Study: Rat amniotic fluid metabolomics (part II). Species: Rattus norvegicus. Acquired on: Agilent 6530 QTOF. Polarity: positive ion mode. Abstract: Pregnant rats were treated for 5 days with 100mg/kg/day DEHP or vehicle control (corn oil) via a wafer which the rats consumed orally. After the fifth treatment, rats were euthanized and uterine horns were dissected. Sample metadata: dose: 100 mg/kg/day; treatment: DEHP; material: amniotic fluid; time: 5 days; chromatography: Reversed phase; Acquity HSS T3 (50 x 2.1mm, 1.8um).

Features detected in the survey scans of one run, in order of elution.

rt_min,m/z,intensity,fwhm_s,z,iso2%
25.11,860.581,2.6e3,3,-,-
25.13,437.785,3.6e3,6,2,-
25.14,836.617,4.1e3,6,1,32
25.14,214.985,2.4e3,18,-,-
25.14,877.721,1.8e3,36,-,-
25.14,805.608,2.0e3,4,-,-
25.14,202.997,2.0e3,21,-,-
25.15,702.545,7.6e3,5,1,-
25.15,637.482,3.9e3,5,1,-
25.15,804.619,3.4e3,4,-,-
25.15,724.531,3.0e3,6,1,27
25.15,229.945,2.3e3,5,-,-
25.16,370.750,7.8e3,5,2,-
25.16,395.757,7.4e3,4,2,-
25.17,720.591,9.9e3,6,1,20
25.17,752.560,6.8e3,5,1,20
25.17,766.571,4.0e3,6,1,-
25.17,429.372,3.6e3,7,1,-
25.17,295.195,2.0e3,18,-,-
25.18,539.407,2.9e3,9,1,-
25.18,391.771,1.8e3,6,-,-
25.19,379.773,8.0e3,6,2,-
25.19,796.583,3.3e3,8,1,-
25.19,122.977,3.0e3,320,-,-
25.19,883.769,2.6e3,55,-,-
25.19,395.224,2.0e3,12,-,-
25.19,168.015,1.9e3,16,-,-
25.21,406.779,2.2e3,5,-,-
25.23,881.754,3.5e3,38,-,-
25.23,711.553,2.9e3,12,1,-
25.23,814.515,1.9e3,3,-,-
25.24,798.544,4.9e3,5,1,-
25.24,309.210,2.7e3,8,-,-
25.24,318.948,2.1e3,7,-,-
25.25,272.946,3.7e3,15,-,-
25.25,304.946,2.4e3,8,-,-
25.25,827.705,2.4e3,21,1,-
25.25,128.979,2.0e3,6,-,-
25.25,882.762,2.0e3,15,-,-
25.26,161.972,2.4e3,68,-,-
25.26,255.943,1.8e3,8,-,-
25.27,167.064,5.2e3,15,-,-
25.27,144.977,4.6e3,66,-,-
25.27,229.943,2.3e3,9,-,-
25.27,170.993,1.9e3,9,-,-
25.28,185.110,4.9e3,45,-,-
25.28,309.207,2.6e3,23,-,-
25.28,395.222,2.1e3,24,-,-
25.29,713.581,5.3e3,21,1,23
25.29,669.559,4.6e3,33,-,-
25.29,369.352,4.6e3,45,-,-
25.29,601.480,2.1e3,5,1,-
25.29,290.933,2.0e3,33,-,-
25.29,804.621,1.9e3,6,-,-
25.30,127.956,8.6e3,8,-,-
25.30,397.382,4.7e3,5,1,-
25.31,401.767,3.1e3,6,-,-
25.31,156.986,2.9e3,19,-,-
25.32,229.946,2.3e3,2,-,-
25.32,205.986,2.2e3,5,-,-
25.32,402.766,1.8e3,5,-,-
25.33,728.558,3.7e3,6,1,-
25.33,383.757,2.9e3,7,2,-
25.33,128.983,2.3e3,5,-,-
25.34,826.544,2.1e3,5,1,61
25.34,857.644,1.9e3,4,-,-
25.34,812.616,7.3e3,8,1,23
25.34,818.602,3.9e3,5,1,-
25.34,778.573,3.5e3,21,1,-
25.34,780.615,2.3e3,4,-,-
25.34,792.574,2.2e3,7,1,-
25.35,399.295,9.6e3,6,2,-
25.35,774.543,5.2e3,5,1,-
25.35,858.605,5.1e3,5,1,25
25.35,816.584,3.8e3,4,-,-
25.35,817.599,2.5e3,4,-,-
25.36,794.595,2.6e3,8,1,99
25.36,590.545,2.1e3,5,1,-
25.37,830.646,8.9e3,7,1,-
25.37,416.771,1.8e3,8,2,-
25.38,694.496,8.6e3,5,-,-
25.38,765.379,8.3e3,5,1,51
25.38,747.406,4.0e3,5,1,-
25.38,722.528,4.0e3,5,-,-
25.38,757.344,2.1e3,6,-,-
25.38,437.786,1.9e3,8,2,-
25.39,127.965,8.5e3,9,-,-
25.39,371.717,8.3e3,4,2,-
25.39,790.404,3.7e3,5,1,-
25.39,701.413,2.7e3,4,1,-
25.39,688.456,2.7e3,5,-,-
25.39,380.708,1.8e3,4,2,-
25.39,425.785,5.8e3,9,2,-
25.39,755.350,2.6e3,6,-,-
25.39,782.603,2.2e3,4,-,-
25.40,97.968,1.8e3,4,-,-
25.44,127.980,5.7e3,4,-,-
25.44,127.956,7.8e3,4,-,-
25.44,295.194,2.4e3,23,-,-
25.44,560.473,2.1e3,4,-,-
25.44,846.562,1.8e3,6,1,-
25.45,309.210,2.6e3,7,-,-
25.45,304.949,2.0e3,5,-,-
25.46,852.567,2.1e3,5,1,-
25.46,842.569,2.0e3,6,-,-
25.46,170.991,2.0e3,12,-,-
25.47,640.512,3.4e3,5,-,-
25.47,409.766,2.4e3,5,2,-
25.47,714.585,2.4e3,11,-,-
25.47,214.986,2.2e3,3,-,-
25.47,631.575,2.2e3,5,1,-
25.49,408.766,3.8e3,16,2,-
25.49,161.970,2.5e3,12,-,-
25.50,304.945,2.2e3,4,-,-
25.52,712.234,3.8e3,5,1,56
25.52,309.208,2.6e3,6,-,-
25.52,670.562,2.5e3,17,-,-
25.53,127.964,8.6e3,3,-,-
25.53,684.204,7.0e3,5,1,55
25.53,146.956,2.7e3,18,-,-
25.53,270.935,2.0e3,9,-,-
25.54,214.982,2.2e3,5,-,-
25.54,304.949,2.1e3,4,-,-
25.54,128.978,2.0e3,14,-,-
25.55,713.560,3.9e3,3,-,-
25.57,128.984,1.8e3,5,-,-
25.58,127.983,5.5e3,6,-,-
25.58,167.067,5.1e3,3,-,-
25.58,417.786,4.3e3,4,1,-
25.58,393.275,3.2e3,6,-,-
25.59,392.764,5.8e3,5,1,-
25.59,746.571,4.9e3,4,1,-
25.59,412.304,4.4e3,8,2,-
25.59,818.611,3.7e3,5,1,-
25.59,156.987,3.2e3,27,-,-
25.59,305.018,2.4e3,14,-,-
25.59,768.562,2.3e3,6,1,-
25.60,127.957,8.5e3,8,-,-
25.60,746.578,4.6e3,5,1,-
25.60,796.606,3.4e3,4,1,-
25.60,418.283,2.2e3,7,2,-
25.60,994.715,2.1e3,6,1,-
25.60,239.146,1.8e3,15,-,-
25.61,785.645,4.4e3,6,1,-
25.61,807.632,3.7e3,4,-,-
25.62,808.621,2.4e3,6,1,-
25.63,869.578,2.4e3,4,-,-
25.63,813.625,2.2e3,10,-,-
25.64,506.361,5.1e3,6,1,-
25.64,868.558,4.1e3,7,-,-
25.64,878.583,3.9e3,7,1,-
25.64,964.532,2.6e3,7,1,-
25.64,872.567,2.4e3,7,1,33
25.64,822.635,2.4e3,11,1,-
25.64,339.187,2.1e3,8,-,-
25.64,870.563,2.0e3,8,1,-
25.64,438.794,2.0e3,8,2,-
25.65,860.612,4.6e3,7,1,-
25.65,838.632,2.6e3,7,1,-
25.65,811.091,2.6e3,6,-,-
25.66,535.414,2.8e3,5,1,-
25.68,328.236,2.0e3,5,-,-
25.68,662.573,1.9e3,6,1,-
25.69,304.945,1.9e3,5,-,-
25.69,434.294,3.2e3,7,2,-
25.69,844.619,2.8e3,8,-,-
25.71,434.298,2.9e3,6,2,-
25.71,146.958,2.4e3,20,-,-
25.71,467.289,2.1e3,6,2,-
25.72,895.618,2.1e3,7,1,-
25.73,666.570,2.7e3,2,1,-
25.73,725.551,2.2e3,17,1,-
25.73,170.991,1.9e3,10,-,-
25.73,783.633,1.8e3,4,-,-
25.73,210.009,1.8e3,82,-,-
25.75,290.931,1.9e3,5,-,-
25.75,577.482,2.5e3,6,1,-
25.75,304.946,2.3e3,2,-,-
25.75,128.975,2.3e3,3,-,-
25.76,305.016,2.4e3,8,-,-
25.76,295.195,2.3e3,3,-,-
25.76,155.129,2.1e3,3,-,-
25.80,316.234,3.3e3,5,2,-
25.80,229.942,2.7e3,41,-,-
25.80,272.947,3.8e3,32,-,-
25.80,158.995,2.8e3,70,-,-
25.80,426.308,1.8e3,4,-,-
25.81,973.724,1.9e3,45,1,-
25.81,86.959,1.8e3,30,-,-
25.82,270.937,2.2e3,4,-,-
25.83,879.737,2.2e3,27,-,-
25.83,170.988,2.1e3,3,-,-
25.84,323.225,1.9e3,10,-,-
25.84,170.993,1.9e3,4,-,-
25.85,167.064,5.4e3,19,-,-
25.85,304.949,2.2e3,7,1,-
25.85,318.952,2.0e3,5,-,-
25.85,191.022,1.9e3,24,-,-
25.86,185.113,4.4e3,2,-,-
25.86,413.791,2.5e3,6,-,-
